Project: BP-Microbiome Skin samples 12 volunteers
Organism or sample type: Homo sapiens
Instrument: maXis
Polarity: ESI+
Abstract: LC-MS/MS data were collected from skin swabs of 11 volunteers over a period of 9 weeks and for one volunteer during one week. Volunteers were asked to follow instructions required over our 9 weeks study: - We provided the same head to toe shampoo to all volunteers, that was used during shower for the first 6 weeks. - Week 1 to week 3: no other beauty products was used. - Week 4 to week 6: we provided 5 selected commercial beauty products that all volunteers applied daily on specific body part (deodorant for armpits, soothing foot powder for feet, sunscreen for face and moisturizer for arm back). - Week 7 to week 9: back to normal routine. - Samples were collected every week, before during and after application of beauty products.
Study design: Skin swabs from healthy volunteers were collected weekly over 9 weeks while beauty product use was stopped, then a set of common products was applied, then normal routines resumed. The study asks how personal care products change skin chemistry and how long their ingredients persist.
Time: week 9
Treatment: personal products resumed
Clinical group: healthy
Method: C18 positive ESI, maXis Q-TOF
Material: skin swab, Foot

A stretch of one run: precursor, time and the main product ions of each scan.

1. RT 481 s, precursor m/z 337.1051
peaks <- data.frame(masses = c(89.0613, 121.1517, 135.0029, 167.1773, 212.2512, 222.0730, 269.1102, 295.1580, 319.1333, 335.2158),
  heights = c(749, 115, 807, 999, 365, 865, 711, 692, 577, 961))

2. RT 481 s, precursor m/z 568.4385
peaks <- data.frame(masses = c(81.0695, 107.9653, 166.1328, 214.1611, 337.1768, 475.3167, 503.3474, 524.4272, 549.4194, 568.4346),
  heights = c(300, 321, 336, 347, 305, 321, 300, 342, 316, 999))

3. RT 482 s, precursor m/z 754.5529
peaks <- data.frame(masses = c(115.1133, 159.1438, 173.1529, 231.1937, 243.1774, 327.7709, 751.5678, 752.0721, 752.5782, 754.5463),
  heights = c(999, 311, 932, 364, 304, 268, 639, 473, 307, 932))

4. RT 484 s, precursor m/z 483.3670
peaks <- data.frame(masses = c(123.0893, 125.0943, 155.0971, 183.0947, 435.3763, 452.7551, 480.3976, 481.3632, 481.4012, 483.3674),
  heights = c(487, 411, 500, 367, 557, 367, 461, 683, 500, 999))

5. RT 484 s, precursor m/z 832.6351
peaks <- data.frame(masses = c(90.0621, 133.0848, 134.0898, 246.9385, 279.1983, 470.3801, 496.2988, 731.3392, 829.5661, 832.6337),
  heights = c(176, 334, 196, 182, 223, 211, 208, 182, 185, 999))

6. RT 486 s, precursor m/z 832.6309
peaks <- data.frame(masses = c(117.0924, 250.8083, 269.7138, 293.8752, 431.2868, 543.2812, 589.3825, 717.2313, 742.2225, 832.6336),
  heights = c(304, 320, 320, 294, 299, 269, 294, 335, 396, 999))

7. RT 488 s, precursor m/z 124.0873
peaks <- data.frame(masses = c(124.0856, 124.1170),
  heights = c(999, 219))

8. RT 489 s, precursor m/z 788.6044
peaks <- data.frame(masses = c(83.0232, 177.1110, 189.1205, 226.9460, 301.1650, 330.2264, 484.7374, 651.2780, 735.3876, 788.6091),
  heights = c(422, 512, 463, 503, 625, 471, 552, 471, 520, 999))

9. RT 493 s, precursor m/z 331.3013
peaks <- data.frame(masses = c(131.0958, 132.0877, 147.0856, 149.0592, 151.1003, 162.9049, 166.9179, 194.9329, 313.2972, 331.3015),
  heights = c(608, 513, 573, 981, 487, 478, 521, 426, 999, 695))

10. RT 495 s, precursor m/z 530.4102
peaks <- data.frame(masses = c(161.0227, 165.1301, 181.1954, 202.9012, 227.1229, 234.1235, 245.1395, 385.2227, 527.4183, 530.4095),
  heights = c(151, 187, 136, 199, 139, 184, 284, 190, 157, 999))

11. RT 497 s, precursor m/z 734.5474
peaks <- data.frame(masses = c(115.1099, 117.0910, 184.8934, 226.9611, 227.1348, 345.2554, 349.2525, 469.3290, 568.1404, 731.5149),
  heights = c(455, 448, 411, 419, 397, 411, 683, 397, 441, 999))

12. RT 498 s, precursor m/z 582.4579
peaks <- data.frame(masses = c(89.0594, 113.1297, 156.0393, 279.2381, 327.2276, 363.0537, 444.8588, 546.4785, 566.4592, 582.4646),
  heights = c(257, 247, 295, 400, 276, 247, 295, 247, 257, 999))

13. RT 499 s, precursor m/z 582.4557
peaks <- data.frame(masses = c(100.0896, 216.9307, 294.1989, 315.3128, 320.1745, 327.2059, 565.4590, 579.3972, 579.5638, 582.4579),
  heights = c(442, 435, 492, 407, 478, 407, 549, 599, 450, 999))

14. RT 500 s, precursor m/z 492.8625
peaks <- data.frame(masses = c(81.0338, 173.1650, 174.1578, 185.1314, 214.1583, 371.2357, 432.9277, 451.2846, 477.4300, 489.8235),
  heights = c(767, 682, 707, 707, 719, 707, 719, 719, 719, 999))

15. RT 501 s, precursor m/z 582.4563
peaks <- data.frame(masses = c(95.0534, 198.8716, 200.1323, 242.8423, 258.8177, 267.1703, 281.1983, 336.7975, 355.2032, 582.4509),
  heights = c(500, 512, 461, 359, 403, 378, 359, 461, 416, 999))

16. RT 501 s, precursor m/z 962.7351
peaks <- data.frame(masses = c(115.1097, 173.1563, 200.9543, 219.8658, 226.9551, 231.1914, 597.9076, 700.5493, 959.9698, 962.7325),
  heights = c(253, 131, 135, 140, 148, 137, 135, 122, 281, 999))

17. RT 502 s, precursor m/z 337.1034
peaks <- data.frame(masses = c(135.0030, 137.0991, 149.8299, 184.9096, 231.8962, 252.8781, 267.0988, 298.3052, 335.2087, 337.1064),
  heights = c(384, 365, 38, 391, 397, 365, 295, 307, 327, 999))

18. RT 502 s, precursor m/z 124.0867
peaks <- data.frame(masses = c(124.0399, 124.0877),
  heights = c(397, 999))

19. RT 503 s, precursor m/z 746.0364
peaks <- data.frame(masses = c(101.0992, 115.1119, 117.0894, 173.1540, 214.1501, 301.7171, 308.2472, 311.2920, 356.7881, 742.5692),
  heights = c(419, 584, 423, 999, 526, 311, 303, 526, 344, 299))

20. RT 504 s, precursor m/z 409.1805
peaks <- data.frame(masses = c(90.9794, 133.0948, 172.1187, 173.1177, 184.8932, 204.0858, 259.0797, 365.0563, 371.1702, 394.4182),
  heights = c(293, 500, 999, 366, 300, 719, 340, 346, 440, 326))

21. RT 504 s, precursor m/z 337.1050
peaks <- data.frame(masses = c(82.9435, 149.1297, 151.0953, 208.8962, 215.1980, 216.9220, 226.9519, 279.1185, 282.8239, 301.2684),
  heights = c(815, 738, 646, 661, 599, 953, 630, 738, 999, 830))

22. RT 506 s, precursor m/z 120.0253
peaks <- data.frame(masses = c(111.0231, 116.0257),
  heights = c(776, 999))

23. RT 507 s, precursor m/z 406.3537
peaks <- data.frame(masses = c(107.9633, 116.0236, 172.1200, 200.8640, 300.0586, 350.1704, 363.3179, 389.3248, 390.3230, 391.3369),
  heights = c(594, 468, 558, 999, 459, 405, 594, 612, 738, 396))

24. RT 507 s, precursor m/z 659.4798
peaks <- data.frame(masses = c(107.0892, 133.0867, 144.0801, 168.1116, 269.2439, 339.3032, 646.1538, 651.4842, 651.9694, 659.4751),
  heights = c(418, 396, 445, 489, 402, 386, 396, 380, 386, 999))

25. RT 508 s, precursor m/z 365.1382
peaks <- data.frame(masses = c(99.0404, 106.0386, 151.1002, 158.9632, 280.3354, 320.8669, 347.3156, 347.3453, 350.6579, 363.2847),
  heights = c(463, 690, 454, 999, 500, 372, 436, 572, 427, 454))

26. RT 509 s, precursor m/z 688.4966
peaks <- data.frame(masses = c(155.1045, 171.1049, 189.1095, 227.1277, 233.1843, 397.2253, 415.2313, 525.3470, 653.4770, 654.4572),
  heights = c(540, 864, 607, 925, 479, 513, 999, 459, 965, 729))

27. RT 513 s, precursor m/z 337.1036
peaks <- data.frame(masses = c(230.8679, 269.8608, 278.8629, 319.2754, 335.1648, 335.2849, 337.1045),
  heights = c(224, 257, 171, 162, 67, 281, 999))

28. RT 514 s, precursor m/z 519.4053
peaks <- data.frame(masses = c(115.1106, 173.1541, 193.1438, 214.1581, 231.1929, 243.1619, 261.1411, 313.3110, 399.3486, 513.8624),
  heights = c(999, 515, 252, 285, 315, 388, 232, 236, 232, 236))

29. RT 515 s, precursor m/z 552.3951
peaks <- data.frame(masses = c(89.0612, 95.0514, 102.0823, 155.0995, 380.2829, 537.9839, 540.9005, 541.3994, 549.4190, 552.3969),
  heights = c(404, 404, 452, 428, 399, 458, 636, 541, 589, 999))

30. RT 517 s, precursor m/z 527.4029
peaks <- data.frame(masses = c(177.1136, 195.1743, 229.0472, 253.2953, 377.2153, 469.4019, 518.8984, 519.8848, 521.3703, 521.8674),
  heights = c(484, 507, 617, 531, 500, 492, 937, 492, 999, 500))

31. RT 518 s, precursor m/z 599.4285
peaks <- data.frame(masses = c(129.0484, 203.0535, 298.2707, 300.9029, 327.3068, 343.1198, 380.2832, 401.2978, 582.5255, 599.4351),
  heights = c(658, 731, 707, 658, 731, 779, 646, 682, 743, 999))

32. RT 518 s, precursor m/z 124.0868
peaks <- data.frame(masses = c(111.8036, 124.0866),
  heights = c(14, 999))

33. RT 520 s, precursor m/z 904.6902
peaks <- data.frame(masses = c(177.1056, 182.8983, 221.1289, 282.2490, 447.2937, 477.1774, 576.6911, 759.7471, 782.8680, 904.6889),
  heights = c(766, 500, 404, 438, 417, 445, 540, 438, 493, 999))

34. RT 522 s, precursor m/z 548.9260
peaks <- data.frame(masses = c(115.1152, 116.1201, 117.0882, 140.0735, 173.1516, 247.2950, 270.2270, 289.2389, 423.3441, 528.9992),
  heights = c(609, 461, 656, 390, 999, 449, 384, 491, 390, 426))

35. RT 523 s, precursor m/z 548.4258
peaks <- data.frame(masses = c(76.0816, 115.1136, 117.0908, 173.1559, 185.1350, 214.1647, 231.1969, 233.0846, 291.2169, 298.7303),
  heights = c(202, 999, 441, 741, 205, 239, 288, 208, 202, 242))

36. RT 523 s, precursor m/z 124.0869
peaks <- data.frame(masses = c(123.0520, 123.0936, 124.0463, 124.0885),
  heights = c(177, 185, 143, 999))

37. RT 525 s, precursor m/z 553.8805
peaks <- data.frame(masses = c(115.1101, 157.1264, 174.1568, 185.1327, 214.1507, 272.1976, 550.8964, 551.4034, 551.8917, 553.8811),
  heights = c(747, 494, 383, 610, 999, 363, 646, 545, 363, 515))

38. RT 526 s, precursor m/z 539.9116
peaks <- data.frame(masses = c(107.9673, 108.0830, 133.0870, 173.1534, 185.8892, 231.1959, 289.2350, 291.2094, 302.8229, 517.9915),
  heights = c(482, 489, 545, 705, 489, 999, 629, 496, 489, 496))

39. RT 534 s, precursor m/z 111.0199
peaks <- data.frame(masses = c(97.0092, 100.0141),
  heights = c(571, 999))

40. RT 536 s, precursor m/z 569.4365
peaks <- data.frame(masses = c(173.1553, 233.1706, 264.2861, 280.2678, 314.2712, 349.2560, 469.3848, 534.4875, 548.4880, 552.4941),
  heights = c(999, 315, 310, 360, 373, 351, 310, 558, 324, 765))

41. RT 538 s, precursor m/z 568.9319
peaks <- data.frame(masses = c(115.1118, 173.1534, 177.1454, 217.1857, 233.1936, 264.2704, 273.3040, 327.2781, 552.4939, 553.4984),
  heights = c(241, 999, 251, 280, 234, 237, 255, 244, 413, 288))

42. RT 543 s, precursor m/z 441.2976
peaks <- data.frame(masses = c(139.0729, 175.0193, 175.1324, 184.8852, 216.9224, 235.9214, 284.8155, 424.7396, 438.5044, 441.3038),
  heights = c(285, 311, 349, 435, 510, 494, 306, 269, 333, 999))

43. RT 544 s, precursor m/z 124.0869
peaks <- data.frame(masses = c(94.9256, 124.0886),
  heights = c(13, 999))

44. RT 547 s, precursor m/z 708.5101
peaks <- data.frame(masses = c(253.0833, 327.0823, 383.1405, 439.2046, 495.2635, 551.3248, 607.3925, 663.4540, 705.4684, 708.5075),
  heights = c(326, 343, 576, 719, 605, 779, 986, 766, 360, 999))

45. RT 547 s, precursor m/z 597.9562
peaks <- data.frame(masses = c(100.1135, 115.1132, 117.0912, 120.9854, 173.1540, 226.9542, 251.1768, 547.3661, 566.2744, 595.3916),
  heights = c(508, 999, 893, 367, 715, 520, 390, 390, 367, 408))

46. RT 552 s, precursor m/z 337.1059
peaks <- data.frame(masses = c(83.0938, 162.9073, 177.1612, 184.8959, 190.9015, 200.8640, 292.2417, 306.1392, 319.2717, 337.1021),
  heights = c(258, 253, 138, 138, 157, 216, 157, 221, 166, 999))

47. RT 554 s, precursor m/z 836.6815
peaks <- data.frame(masses = c(117.0873, 137.1292, 183.1028, 267.2221, 281.2489, 282.2516, 283.2536, 629.4463, 794.8952, 836.6766),
  heights = c(334, 219, 223, 250, 543, 219, 230, 246, 233, 999))

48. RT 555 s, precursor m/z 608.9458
peaks <- data.frame(masses = c(101.0965, 115.1111, 117.0887, 157.1189, 173.1541, 184.8986, 203.1837, 231.1971, 261.7101, 606.5106),
  heights = c(319, 536, 442, 315, 663, 293, 310, 446, 285, 999))

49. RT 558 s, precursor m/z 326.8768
peaks <- data.frame(masses = c(90.9760, 120.9854, 158.9663, 182.8930, 212.8945, 215.8896, 263.8918, 286.9104, 288.8532, 325.1989),
  heights = c(999, 329, 483, 316, 374, 271, 303, 335, 322, 322))

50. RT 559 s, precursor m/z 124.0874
peaks <- data.frame(masses = c(107.0583, 124.0866),
  heights = c(96, 999))

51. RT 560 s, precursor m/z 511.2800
peaks <- data.frame(masses = c(142.9376, 158.9331, 190.9042, 296.8850, 308.8931, 329.3236, 345.0629, 445.8654, 461.4548, 465.3747),
  heights = c(999, 321, 347, 280, 306, 296, 306, 265, 301, 347))

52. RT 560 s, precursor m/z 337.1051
peaks <- data.frame(masses = c(90.9756, 126.8962, 208.8904, 309.0888, 312.8502, 319.3036, 337.1021),
  heights = c(309, 177, 191, 27, 386, 182, 999))

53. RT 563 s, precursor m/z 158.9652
peaks <- data.frame(masses = c(90.9765, 114.0918, 158.9634),
  heights = c(999, 310, 145))

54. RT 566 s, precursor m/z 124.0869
peaks <- data.frame(masses = c(123.1135, 123.9680, 124.0320, 124.0865),
  heights = c(98, 289, 173, 999))

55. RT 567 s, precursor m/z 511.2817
peaks <- data.frame(masses = c(89.0782, 142.9368, 142.9584, 148.9392, 160.9469, 236.2329, 305.1766, 315.2989, 468.7905, 509.3369),
  heights = c(418, 999, 288, 388, 323, 293, 313, 303, 293, 368))

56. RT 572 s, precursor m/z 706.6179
peaks <- data.frame(masses = c(170.1931, 255.2331, 256.2333, 281.2151, 283.2631, 283.7851, 284.2648, 328.7544, 490.7260, 706.6169),
  heights = c(132, 237, 154, 147, 999, 130, 403, 175, 177, 837))

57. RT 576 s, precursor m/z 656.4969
peaks <- data.frame(masses = c(115.1115, 117.0897, 173.1527, 233.1761, 269.7203, 298.7341, 311.2053, 462.8564, 465.3415, 596.4736),
  heights = c(301, 498, 999, 316, 255, 413, 255, 293, 386, 262))

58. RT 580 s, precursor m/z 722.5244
peaks <- data.frame(masses = c(102.1004, 175.1327, 298.7583, 343.2376, 465.3406, 495.3071, 505.3401, 679.4568, 720.4847, 722.5342),
  heights = c(526, 999, 573, 546, 573, 539, 566, 573, 613, 586))

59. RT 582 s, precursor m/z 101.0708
peaks <- data.frame(masses = c(101.0706),
  heights = c(999))

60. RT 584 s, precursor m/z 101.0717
peaks <- data.frame(masses = c(81.4837, 101.0712),
  heights = c(219, 999))

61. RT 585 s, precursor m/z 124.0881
peaks <- data.frame(masses = c(122.9330, 123.0565, 123.0903, 123.9644, 124.0392, 124.0881),
  heights = c(97, 166, 257, 130, 273, 999))

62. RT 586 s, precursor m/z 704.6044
peaks <- data.frame(masses = c(121.1038, 175.1317, 213.1880, 226.9473, 274.1727, 281.2461, 283.2620, 434.8537, 701.5291, 704.6053),
  heights = c(276, 284, 307, 375, 276, 999, 314, 269, 379, 507))

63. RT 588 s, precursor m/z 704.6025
peaks <- data.frame(masses = c(81.0731, 184.8853, 253.2196, 266.8520, 281.2482, 282.2475, 602.9102, 669.9991, 702.5239, 704.6028),
  heights = c(324, 352, 300, 413, 619, 469, 319, 328, 333, 999))

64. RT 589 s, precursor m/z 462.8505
peaks <- data.frame(masses = c(90.9772, 158.9652, 196.0198, 226.9542, 227.9507, 256.9739, 265.2051, 283.8215, 321.1292, 352.8545),
  heights = c(972, 656, 281, 999, 277, 268, 388, 250, 268, 321))

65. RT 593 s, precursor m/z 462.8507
peaks <- data.frame(masses = c(90.9752, 158.9718, 183.2080, 200.9614, 226.9505, 254.0461, 308.8902, 352.8059, 358.7565, 421.3669),
  heights = c(858, 371, 320, 320, 999, 365, 346, 378, 327, 429))

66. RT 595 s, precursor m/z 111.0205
peaks <- data.frame(masses = c(97.0113, 111.0212),
  heights = c(487, 999))

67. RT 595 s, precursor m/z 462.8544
peaks <- data.frame(masses = c(90.9769, 120.9878, 158.8056, 158.9646, 184.8828, 226.9503, 268.9672, 399.8223, 418.7878, 447.3999),
  heights = c(337, 294, 259, 807, 200, 999, 278, 188, 192, 188))

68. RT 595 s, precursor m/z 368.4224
peaks <- data.frame(masses = c(184.8884, 204.9732, 240.9281, 252.8787, 300.8102, 320.8941, 340.3715, 347.1791, 366.1631, 368.4248),
  heights = c(166, 201, 181, 281, 147, 154, 150, 150, 189, 999))

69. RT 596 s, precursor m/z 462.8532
peaks <- data.frame(masses = c(90.9746, 127.1518, 226.9495, 227.9535, 232.1203, 256.9661, 324.9090, 328.7075, 415.7623, 421.3544),
  heights = c(703, 451, 999, 326, 474, 377, 355, 296, 392, 326))

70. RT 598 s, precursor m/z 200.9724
peaks <- data.frame(masses = c(99.9704, 137.9622, 143.9560, 154.9708, 155.9762, 156.9747, 177.9547, 196.9696, 197.9949, 200.9705),
  heights = c(236, 236, 243, 262, 397, 281, 602, 299, 247, 999))

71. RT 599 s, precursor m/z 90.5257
peaks <- data.frame(masses = c(79.0178, 88.0232, 88.1182, 89.0180),
  heights = c(582, 999, 49, 76))

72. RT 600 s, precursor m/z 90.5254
peaks <- data.frame(masses = c(77.9989, 79.0175, 79.0435, 87.0030, 88.0225),
  heights = c(136, 647, 155, 474, 999))

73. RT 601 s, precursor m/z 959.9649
peaks <- data.frame(masses = c(119.0839, 234.9571, 261.1569, 401.1537, 565.7487, 654.7004, 667.0881, 669.0560, 827.0471, 959.9641),
  heights = c(260, 256, 193, 207, 238, 193, 193, 228, 305, 999))
